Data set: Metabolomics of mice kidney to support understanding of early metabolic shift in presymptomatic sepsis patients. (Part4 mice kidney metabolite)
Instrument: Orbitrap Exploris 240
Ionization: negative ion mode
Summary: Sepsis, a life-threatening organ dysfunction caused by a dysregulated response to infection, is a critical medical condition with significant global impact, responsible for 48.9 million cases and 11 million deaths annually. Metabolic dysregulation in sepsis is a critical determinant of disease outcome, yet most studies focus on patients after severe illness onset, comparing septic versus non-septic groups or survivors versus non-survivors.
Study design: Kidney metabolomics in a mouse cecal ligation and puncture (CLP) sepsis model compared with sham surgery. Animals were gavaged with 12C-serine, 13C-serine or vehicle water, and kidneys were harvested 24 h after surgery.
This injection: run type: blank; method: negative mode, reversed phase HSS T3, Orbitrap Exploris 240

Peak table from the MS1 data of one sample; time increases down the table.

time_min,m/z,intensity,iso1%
5.54,367.027,4.8e4,-
5.54,659.093,4.2e4,-
5.54,306.010,3.9e4,-
5.54,454.027,3.6e4,-
5.54,386.003,3.0e4,-
5.55,355.076,8.7e4,-
5.55,453.954,4.2e4,-
5.55,609.913,3.8e4,-
5.55,341.836,2.7e4,-
5.56,189.858,1.3e5,-
5.56,256.955,1.3e5,-
5.56,168.836,1.2e5,-
5.56,197.890,1.1e5,-
5.56,172.830,1.0e5,-
5.56,149.887,9.3e4,-
5.56,240.855,7.3e4,-
5.56,339.838,5.9e4,-
5.56,210.950,5.7e4,-
5.56,141.868,5.1e4,-
5.56,92.920,5.0e4,-
5.56,204.897,4.5e4,-
5.56,155.897,3.4e4,-
5.56,228.960,3.2e4,-
5.56,158.847,3.1e4,-
5.56,320.865,2.6e4,-
5.57,238.858,1.1e5,-
5.57,174.829,5.4e4,-
5.57,298.835,4.3e4,-
5.57,159.878,2.7e4,-
5.58,257.913,6.9e4,-
5.58,163.929,5.7e4,-
5.58,246.965,4.6e4,-
5.58,259.816,3.7e4,-
5.58,247.885,2.5e4,-
5.60,141.913,4.0e4,-
5.61,199.899,9.2e4,-
5.61,466.793,3.3e4,-
5.61,177.845,3.1e4,-
5.63,143.884,5.3e4,-
5.64,145.881,3.9e4,-
5.66,223.902,9.6e4,-
5.66,157.863,4.8e4,-
5.66,210.879,4.7e4,-
5.66,265.890,4.0e4,-
5.66,275.919,3.6e4,-
5.67,187.873,1.3e5,-
5.67,283.856,1.0e5,-
5.67,317.973,3.3e4,-
5.67,273.827,3.0e4,-
5.67,255.861,2.8e4,-
5.67,234.856,2.4e4,-
5.68,199.805,8.8e4,-
5.69,257.819,9.8e4,-
5.71,255.822,1.1e5,-
5.73,163.941,6.9e4,-
5.74,213.873,1.1e5,-
5.74,220.909,3.1e4,-
5.74,159.855,2.5e4,-
5.75,189.870,8.0e4,-
5.75,93.909,3.2e4,-
5.75,217.902,2.6e4,-
5.76,153.913,6.7e4,-
5.78,179.842,3.0e4,-
5.79,124.891,2.4e4,-
5.80,227.879,2.5e4,-
5.81,231.871,1.1e5,-
5.81,455.787,3.0e4,-
5.82,275.880,6.2e4,-
5.84,136.902,4.1e4,-
5.86,512.794,3.1e4,-
5.87,263.866,4.0e4,-
5.87,262.858,3.0e4,-
5.90,656.715,8.8e4,36
5.90,465.787,8.7e4,-
5.90,162.934,2.7e4,-
5.90,195.913,2.5e4,-
5.92,511.793,9.3e4,-
5.92,453.786,6.7e4,22
5.92,169.907,3.0e4,-
5.93,611.717,3.6e4,-
5.94,185.884,4.8e4,-
5.94,486.786,3.3e4,-
5.94,340.836,3.0e4,-
5.95,122.894,6.6e4,-
5.95,226.900,6.1e4,-
5.95,155.909,2.9e4,-
5.95,346.864,2.5e4,-
5.95,203.074,2.5e4,-
5.99,223.840,4.1e4,-
6.00,179.981,3.1e4,-
6.04,285.909,3.8e4,-
6.06,211.831,3.1e4,-
6.07,216.871,3.4e4,-
6.12,496.790,3.9e4,-
6.12,556.719,3.8e4,-
6.12,218.868,3.1e4,-
6.12,330.827,2.8e4,-
6.12,654.720,2.5e4,-
6.12,420.789,2.5e4,-
6.13,102.934,6.5e4,-
6.13,171.012,3.4e4,-
6.14,408.789,2.8e4,-
6.15,159.869,5.6e4,-
6.16,280.825,2.9e4,-
6.19,318.798,4.8e4,-
6.19,243.033,4.7e4,-
6.19,180.879,3.1e4,-
6.19,394.817,3.0e4,-
6.19,265.877,2.8e4,-
6.20,153.900,1.0e5,-
6.20,145.051,3.4e4,-
6.20,134.875,3.2e4,-
6.20,143.865,3.1e4,-
6.21,267.848,4.8e4,-
6.21,176.979,2.8e4,-
6.22,265.851,7.7e4,-
6.22,297.827,6.8e4,-
6.22,240.855,6.0e4,-
6.23,210.885,5.0e4,-
6.23,274.960,3.0e4,-
6.24,242.887,7.9e4,-
6.24,218.817,5.2e4,-
6.24,203.844,5.1e4,-
6.24,271.874,4.0e4,-
6.24,275.824,3.2e4,-
6.24,159.860,3.1e4,-
6.26,216.870,3.7e4,-
6.27,278.828,3.5e4,-
6.28,120.908,2.7e4,-
6.28,171.947,2.4e4,-
6.29,293.885,1.2e5,-
6.29,311.943,1.2e5,-
6.29,291.885,1.0e5,-
6.29,303.913,1.0e5,-
6.29,126.874,4.6e4,-
6.29,173.876,3.4e4,-
6.29,292.884,3.2e4,-
6.29,241.914,2.9e4,-
6.29,88.933,2.8e4,-
6.29,225.799,2.6e4,-
6.31,282.989,3.7e4,-
6.31,294.880,3.1e4,-
6.31,129.056,2.9e4,-
6.31,178.865,2.6e4,-
6.31,302.913,2.5e4,-
6.31,244.849,2.5e4,-
6.35,257.857,2.7e4,-
6.36,165.019,4.9e4,-
6.36,248.849,2.9e4,-
6.38,205.883,3.3e4,-
6.38,263.853,2.7e4,-
6.38,224.909,2.4e4,-
6.39,199.887,3.8e4,-
6.39,262.858,3.3e4,-
6.39,191.932,2.6e4,-
6.39,220.845,2.5e4,-
6.40,102.934,5.1e4,-
6.40,271.835,3.6e4,-
6.41,365.884,2.5e4,-
6.42,302.874,2.5e4,-
6.43,180.862,2.5e4,-
6.45,134.895,1.3e5,-
6.45,123.878,1.2e5,-
6.45,185.875,8.6e4,-
6.45,285.853,7.3e4,-
6.45,269.877,5.9e4,-
6.45,200.859,5.4e4,-
6.45,281.902,5.3e4,-
6.45,232.859,3.6e4,-
6.45,342.824,2.5e4,-
6.46,213.964,7.0e4,-
6.46,273.881,2.5e4,-
6.47,308.864,6.3e4,-
6.48,269.975,7.5e4,-
6.49,171.879,5.2e4,-
6.49,305.952,4.4e4,-
6.49,271.972,2.5e4,-
6.50,237.873,3.0e4,-
6.52,257.049,6.7e4,-
6.52,310.857,5.1e4,-
6.52,271.166,4.5e4,-
6.52,216.883,2.7e4,-
6.53,214.880,3.0e4,-
6.53,161.894,2.8e4,-
6.54,786.400,1.1e5,-
6.54,102.934,5.9e4,-
6.54,242.852,5.7e4,-
6.54,136.872,4.4e4,-
6.54,174.865,3.4e4,-
6.54,305.860,2.8e4,-
6.56,346.864,2.5e4,-
6.57,230.843,1.3e5,-
6.57,165.844,1.0e5,-
6.57,240.872,8.4e4,-
6.57,150.877,7.9e4,-
6.57,200.851,3.5e4,-
6.57,228.908,3.4e4,-
6.57,195.904,3.2e4,-
6.59,269.838,3.6e4,-
6.59,90.028,3.4e4,-
